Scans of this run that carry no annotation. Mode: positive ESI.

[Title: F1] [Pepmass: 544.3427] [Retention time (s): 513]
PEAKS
x=265.1648 y=9;
x=270.9806 y=12;
x=321.3212 y=11;
x=375.7675 y=9;
x=509.5663 y=10;
x=510.2355 y=8;
x=510.2804 y=12;
x=510.3448 y=100;
x=510.4377 y=16;
x=510.8455 y=66;
x=511.3390 y=13;
x=511.3690 y=17;
x=511.4087 y=9;
x=521.8602 y=9

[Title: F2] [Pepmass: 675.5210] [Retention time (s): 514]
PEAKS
x=87.0415 y=16;
x=226.9789 y=15;
x=257.8264 y=16;
x=289.1284 y=15;
x=321.2399 y=37;
x=322.2482 y=15;
x=333.1425 y=16;
x=337.1129 y=17;
x=339.2543 y=20;
x=377.2630 y=30;
x=404.9280 y=17;
x=504.7752 y=18;
x=627.3207 y=15;
x=675.5184 y=100

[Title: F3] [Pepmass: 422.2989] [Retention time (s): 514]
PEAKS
x=134.8349 y=100;
x=147.1187 y=68;
x=194.1855 y=41;
x=227.9568 y=66;
x=278.0495 y=39;
x=296.7396 y=11;
x=340.3615 y=41;
x=350.3406 y=64;
x=367.2661 y=57;
x=374.2980 y=73;
x=375.3100 y=50;
x=420.3116 y=82

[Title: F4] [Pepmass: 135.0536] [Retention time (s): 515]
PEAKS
x=79.4013 y=82;
x=122.0229 y=24;
x=135.0513 y=100

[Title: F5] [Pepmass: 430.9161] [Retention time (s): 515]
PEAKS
x=90.9741 y=42;
x=143.1888 y=19;
x=158.9645 y=54;
x=210.1138 y=45;
x=226.9506 y=100;
x=227.9595 y=42;
x=283.0894 y=22;
x=292.9655 y=19;
x=294.9432 y=35;
x=307.1691 y=22;
x=362.9277 y=37;
x=388.3515 y=16;
x=428.2379 y=21;
x=429.3334 y=33

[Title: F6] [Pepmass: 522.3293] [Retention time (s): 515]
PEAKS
x=90.9779 y=20;
x=106.0505 y=18;
x=226.9546 y=20;
x=285.9275 y=19;
x=296.3556 y=19;
x=413.2548 y=18;
x=414.2656 y=18;
x=488.3340 y=100;
x=488.8344 y=80;
x=489.3318 y=19;
x=489.4101 y=19;
x=489.8219 y=19;
x=507.4189 y=20;
x=519.3016 y=19

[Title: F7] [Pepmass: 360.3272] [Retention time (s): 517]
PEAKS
x=97.1044 y=53;
x=158.9638 y=57;
x=173.1376 y=26;
x=173.9288 y=22;
x=226.9525 y=100;
x=235.1376 y=54;
x=249.1748 y=39;
x=263.2703 y=59;
x=267.2578 y=47;
x=340.3385 y=10;
x=343.3686 y=38;
x=346.8898 y=6;
x=358.3776 y=91

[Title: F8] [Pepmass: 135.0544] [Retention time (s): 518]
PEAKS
x=107.4663 y=41;
x=135.0522 y=100

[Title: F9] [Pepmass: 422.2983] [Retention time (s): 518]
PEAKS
x=88.0406 y=9;
x=90.9759 y=8;
x=91.0632 y=11;
x=133.0865 y=11;
x=142.9484 y=10;
x=216.9232 y=10;
x=272.0654 y=8;
x=317.0736 y=7;
x=354.8922 y=8;
x=376.3192 y=8;
x=377.3230 y=7;
x=409.1079 y=11;
x=420.3311 y=8;
x=422.2923 y=100

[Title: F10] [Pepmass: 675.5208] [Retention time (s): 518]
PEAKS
x=101.0958 y=28;
x=200.9528 y=24;
x=321.2449 y=46;
x=377.2696 y=43;
x=406.3529 y=27;
x=408.3319 y=24;
x=469.9396 y=24;
x=511.8092 y=31;
x=561.8255 y=29;
x=641.3986 y=26;
x=642.4128 y=25;
x=667.4434 y=27;
x=673.8506 y=29;
x=675.5167 y=100

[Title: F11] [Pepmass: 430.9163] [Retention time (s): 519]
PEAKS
x=90.9737 y=28;
x=142.1384 y=26;
x=158.9623 y=48;
x=162.0139 y=23;
x=226.9480 y=100;
x=243.9404 y=23;
x=294.9432 y=27;
x=301.2779 y=22;
x=360.3225 y=35;
x=362.9181 y=24;
x=373.1614 y=26;
x=403.9582 y=23;
x=429.2345 y=23;
x=429.3070 y=25

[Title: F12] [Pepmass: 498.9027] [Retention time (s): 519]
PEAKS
x=89.0604 y=15;
x=90.9768 y=15;
x=122.0160 y=13;
x=158.9674 y=37;
x=158.9878 y=14;
x=212.1013 y=15;
x=226.9527 y=100;
x=227.9538 y=28;
x=362.9264 y=18;
x=402.2731 y=14;
x=408.3472 y=13;
x=456.2603 y=20;
x=466.3198 y=13;
x=497.3840 y=14

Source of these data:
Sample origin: Homo sapiens
Instrument: maXis
Material: hand skin swab
Method: C18 reverse phase, ESI positive, maXis
Extract: ethanol-water (1:1)
Clinical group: healthy
Data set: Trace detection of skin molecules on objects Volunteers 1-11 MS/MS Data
